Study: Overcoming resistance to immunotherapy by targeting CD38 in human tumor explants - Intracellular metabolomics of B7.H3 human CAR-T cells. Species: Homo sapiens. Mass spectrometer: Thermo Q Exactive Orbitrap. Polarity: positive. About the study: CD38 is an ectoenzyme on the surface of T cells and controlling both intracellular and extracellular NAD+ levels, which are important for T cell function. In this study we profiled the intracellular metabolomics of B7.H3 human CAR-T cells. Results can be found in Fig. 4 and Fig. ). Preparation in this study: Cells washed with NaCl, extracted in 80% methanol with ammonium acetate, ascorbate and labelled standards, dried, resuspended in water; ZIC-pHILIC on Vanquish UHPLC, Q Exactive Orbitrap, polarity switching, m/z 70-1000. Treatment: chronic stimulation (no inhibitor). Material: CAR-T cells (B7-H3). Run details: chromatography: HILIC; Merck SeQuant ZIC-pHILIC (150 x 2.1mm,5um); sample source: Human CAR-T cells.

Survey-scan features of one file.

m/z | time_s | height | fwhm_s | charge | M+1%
424.364 | 99 | 3.6e5 | 17 | - | -
436.309 | 99 | 3.2e5 | 8 | - | -
898.609 | 99 | 3.1e5 | 10 | - | -
556.442 | 99 | 2.9e5 | 17 | - | -
355.070 | 99 | 2.8e5 | 8 | - | -
604.408 | 99 | 2.7e5 | 9 | - | -
706.573 | 99 | 2.5e5 | 13 | - | -
87.510 | 99 | 2.4e5 | 12 | - | -
925.271 | 99 | 2.4e5 | 12 | - | -
785.652 | 99 | 2.3e5 | 14 | - | -
89.841 | 99 | 2.3e5 | 10 | - | -
814.632 | 100 | 2.0e6 | 16 | 1 | 47
746.569 | 100 | 1.9e6 | 15 | 1 | 45
772.620 | 100 | 1.9e6 | 17 | 1 | 55
751.546 | 100 | 1.8e6 | 16 | - | -
701.559 | 100 | 1.7e6 | 18 | 1 | 44
725.531 | 100 | 1.6e6 | 15 | - | -
819.610 | 100 | 1.5e6 | 13 | - | -
768.552 | 100 | 1.4e6 | 15 | 1 | 54
744.554 | 100 | 1.4e6 | 15 | 1 | 44
722.509 | 100 | 1.4e6 | 14 | 1 | 46
774.599 | 100 | 1.3e6 | 15 | 1 | 49
297.082 | 100 | 1.3e6 | 14 | 1 | 19
813.684 | 100 | 1.2e6 | 23 | 1 | 45
450.379 | 100 | 9.6e5 | 13 | 1 | 24
730.538 | 100 | 9.2e5 | 15 | 1 | 51
756.553 | 100 | 8.9e5 | 13 | 1 | 44
634.453 | 100 | 8.5e5 | 10 | 1 | 37
860.616 | 100 | 7.8e5 | 12 | 1 | 47
690.542 | 100 | 7.6e5 | 15 | 1 | 40
822.635 | 100 | 7.5e5 | 14 | - | -
800.616 | 100 | 7.1e5 | 15 | 1 | 52
463.131 | 100 | 6.9e5 | 10 | 1 | 35
87.400 | 100 | 6.8e5 | 15 | - | -
817.594 | 100 | 6.6e5 | 14 | - | -
777.562 | 100 | 6.0e5 | 16 | - | -
415.342 | 100 | 5.3e5 | 12 | - | -
87.398 | 100 | 5.0e5 | 15 | - | -
692.558 | 100 | 4.9e5 | 17 | 1 | 52
811.665 | 100 | 4.9e5 | 18 | 1 | 46
704.522 | 100 | 4.8e5 | 14 | 1 | 46
862.631 | 100 | 4.6e5 | 15 | - | -
504.322 | 100 | 4.3e5 | 12 | - | -
468.390 | 100 | 4.2e5 | 16 | - | -
730.574 | 100 | 4.1e5 | 16 | - | -
455.335 | 100 | 3.9e5 | 15 | - | -
754.536 | 100 | 3.8e5 | 14 | - | -
740.558 | 100 | 3.8e5 | 16 | - | -
84.507 | 100 | 3.7e5 | 16 | - | -
502.375 | 100 | 3.7e5 | 14 | - | -
716.523 | 100 | 3.6e5 | 16 | - | -
611.158 | 100 | 3.6e5 | 13 | - | -
712.527 | 100 | 3.5e5 | 12 | - | -
460.294 | 100 | 3.5e5 | 12 | - | -
89.842 | 100 | 3.3e5 | 14 | - | -
84.285 | 100 | 3.2e5 | 13 | - | -
401.342 | 100 | 3.1e5 | 14 | - | -
859.604 | 100 | 3.1e5 | 9 | - | -
87.511 | 100 | 3.0e5 | 17 | - | -
720.552 | 100 | 3.0e5 | 15 | - | -
742.538 | 100 | 3.0e5 | 16 | - | -
612.187 | 100 | 2.9e5 | 9 | - | -
736.527 | 100 | 2.9e5 | 8 | - | -
458.824 | 100 | 2.8e5 | 9 | - | -
714.543 | 100 | 2.8e5 | 8 | - | -
568.387 | 100 | 2.8e5 | 9 | - | -
90.066 | 100 | 2.7e5 | 14 | - | -
433.353 | 100 | 2.7e5 | 12 | - | -
84.620 | 100 | 2.5e5 | 13 | - | -
81.394 | 100 | 2.5e5 | 10 | - | -
610.184 | 100 | 2.5e5 | 10 | - | -
536.167 | 100 | 2.5e5 | 12 | - | -
480.316 | 100 | 2.5e5 | 7 | - | -
86.952 | 100 | 2.4e5 | 10 | - | -
526.432 | 100 | 2.4e5 | 9 | - | -
88.289 | 100 | 2.4e5 | 8 | - | -
688.523 | 100 | 2.3e5 | 13 | - | -
824.651 | 100 | 2.3e5 | 12 | - | -
422.348 | 101 | 1.8e6 | 15 | 1 | 28
223.064 | 101 | 1.2e6 | 17 | - | -
714.606 | 101 | 1.0e6 | 9 | 1 | 39
678.479 | 101 | 7.9e5 | 13 | 1 | 54
184.074 | 101 | 7.1e5 | 16 | - | -
675.543 | 101 | 7.0e5 | 17 | 1 | 43
590.427 | 101 | 5.9e5 | 15 | 1 | 33
546.401 | 101 | 4.8e5 | 12 | - | -
190.072 | 101 | 4.6e5 | 13 | - | -
512.417 | 101 | 3.7e5 | 14 | - | -
248.059 | 101 | 3.1e5 | 12 | - | -
482.406 | 101 | 3.0e5 | 17 | - | -
383.331 | 101 | 2.9e5 | 21 | - | -
380.337 | 101 | 2.8e5 | 14 | - | -
756.588 | 101 | 2.4e5 | 15 | - | -
331.284 | 101 | 2.4e5 | 14 | - | -
742.637 | 101 | 2.3e5 | 7 | - | -
686.574 | 102 | 1.1e6 | 10 | 1 | 45
313.274 | 102 | 5.8e5 | 15 | - | -
452.285 | 102 | 4.7e5 | 14 | - | -
405.321 | 104 | 7.0e5 | 14 | - | -
770.503 | 104 | 3.8e5 | 10 | - | -
438.379 | 104 | 2.5e5 | 17 | - | -
685.577 | 104 | 2.5e5 | 7 | - | -
387.311 | 105 | 1.5e6 | 15 | 1 | 24
360.181 | 105 | 1.2e6 | 13 | 1 | 18
487.281 | 105 | 4.5e5 | 7 | - | -
729.591 | 105 | 3.5e5 | 17 | - | -
572.336 | 105 | 3.1e5 | 13 | - | -
322.078 | 105 | 2.7e5 | 15 | - | -
327.253 | 106 | 2.0e6 | 14 | 1 | 21
536.213 | 106 | 2.0e6 | 15 | 1 | 27
458.235 | 106 | 1.3e6 | 15 | 1 | 30
441.208 | 106 | 1.0e6 | 15 | 1 | 30
427.303 | 106 | 1.0e6 | 17 | - | -
362.290 | 106 | 9.2e5 | 13 | 1 | 24
305.175 | 106 | 9.0e5 | 14 | - | -
345.264 | 106 | 6.5e5 | 14 | - | -
473.265 | 106 | 6.4e5 | 15 | 1 | 28
331.002 | 106 | 5.0e5 | 13 | - | -
535.216 | 106 | 5.0e5 | 14 | - | -
355.284 | 106 | 4.6e5 | 15 | - | -
519.186 | 106 | 4.2e5 | 15 | - | -
390.322 | 106 | 3.9e5 | 10 | - | -
457.239 | 106 | 3.7e5 | 20 | - | -
448.329 | 106 | 3.3e5 | 12 | - | -
520.509 | 106 | 2.9e5 | 19 | - | -
352.160 | 106 | 2.8e5 | 9 | - | -
135.081 | 107 | 1.5e6 | 15 | 1 | 14
343.154 | 107 | 8.6e5 | 15 | 1 | 20
453.168 | 107 | 5.9e5 | 14 | 1 | 43
367.246 | 107 | 5.4e5 | 13 | - | -
404.219 | 107 | 5.2e5 | 14 | - | -
343.188 | 107 | 3.9e5 | 12 | - | -
596.364 | 107 | 3.7e5 | 7 | - | -
322.201 | 107 | 3.5e5 | 12 | - | -
409.179 | 107 | 3.4e5 | 10 | - | -
689.559 | 107 | 3.3e5 | 16 | - | -
385.347 | 107 | 2.3e5 | 20 | - | -
105.034 | 108 | 1.9e6 | 19 | - | -
327.008 | 108 | 1.6e6 | 12 | - | -
329.005 | 108 | 1.5e6 | 12 | - | -
243.183 | 108 | 1.0e6 | 9 | 2 | 37
147.040 | 108 | 7.5e5 | 10 | - | -
397.201 | 108 | 6.7e5 | 14 | 1 | 36
295.118 | 108 | 6.6e5 | 15 | - | -
171.138 | 108 | 5.3e5 | 13 | - | -
98.984 | 108 | 3.5e5 | 15 | - | -
297.242 | 108 | 2.7e5 | 19 | - | -
77.039 | 108 | 2.6e5 | 13 | - | -
115.075 | 108 | 2.5e5 | 23 | - | -
369.263 | 108 | 2.5e5 | 13 | - | -
706.595 | 108 | 2.4e5 | 9 | - | -
376.176 | 108 | 2.3e5 | 9 | - | -
299.162 | 109 | 7.0e5 | 9 | - | -
524.373 | 109 | 5.3e5 | 16 | - | -
107.086 | 109 | 4.0e5 | 19 | - | -
288.290 | 109 | 3.7e5 | 24 | - | -
247.165 | 109 | 3.2e5 | 7 | - | -
440.212 | 109 | 2.9e5 | 13 | - | -
211.169 | 109 | 2.7e5 | 20 | - | -
316.212 | 111 | 1.5e6 | 13 | 1 | 16
518.276 | 111 | 6.6e5 | 17 | - | -
235.165 | 111 | 6.2e5 | 10 | - | -
240.121 | 111 | 6.0e5 | 12 | - | -
280.137 | 111 | 4.8e5 | 14 | - | -
269.138 | 111 | 4.3e5 | 14 | - | -
353.079 | 111 | 3.3e5 | 14 | - | -
299.222 | 111 | 3.2e5 | 14 | - | -
277.200 | 111 | 2.9e5 | 8 | - | -
329.269 | 111 | 2.8e5 | 13 | - | -
285.206 | 111 | 2.7e5 | 10 | - | -
271.227 | 111 | 2.7e5 | 14 | - | -
544.341 | 111 | 2.6e5 | 14 | - | -
299.149 | 111 | 2.5e5 | 13 | - | -
267.195 | 111 | 2.5e5 | 10 | - | -
276.196 | 112 | 7.7e5 | 13 | - | -
522.357 | 112 | 5.9e5 | 20 | - | -
290.171 | 112 | 4.3e5 | 12 | - | -
244.227 | 112 | 3.7e5 | 15 | - | -
119.069 | 112 | 3.5e5 | 16 | - | -
384.296 | 112 | 2.7e5 | 9 | - | -
295.227 | 112 | 2.5e5 | 16 | - | -
480.346 | 112 | 2.4e5 | 10 | - | -
254.175 | 112 | 2.3e5 | 16 | - | -
364.150 | 113 | 1.1e6 | 12 | 1 | 20
239.128 | 113 | 1.0e6 | 12 | - | -
193.159 | 113 | 3.4e5 | 15 | - | -
191.164 | 113 | 3.3e5 | 9 | - | -
261.110 | 113 | 3.1e5 | 8 | - | -
369.079 | 113 | 2.9e5 | 8 | - | -
269.211 | 113 | 2.9e5 | 10 | - | -
225.149 | 113 | 2.7e5 | 12 | - | -
167.107 | 114 | 2.6e5 | 14 | - | -
179.126 | 114 | 2.4e5 | 9 | - | -
192.138 | 115 | 1.0e6 | 10 | - | -
369.352 | 115 | 9.3e5 | 22 | 1 | 30
390.071 | 116 | 1.6e6 | 9 | 1 | 12
296.132 | 116 | 9.5e5 | 12 | - | -
496.340 | 116 | 7.9e5 | 19 | 1 | 28
163.133 | 116 | 7.1e5 | 10 | - | -
301.130 | 116 | 5.7e5 | 13 | - | -
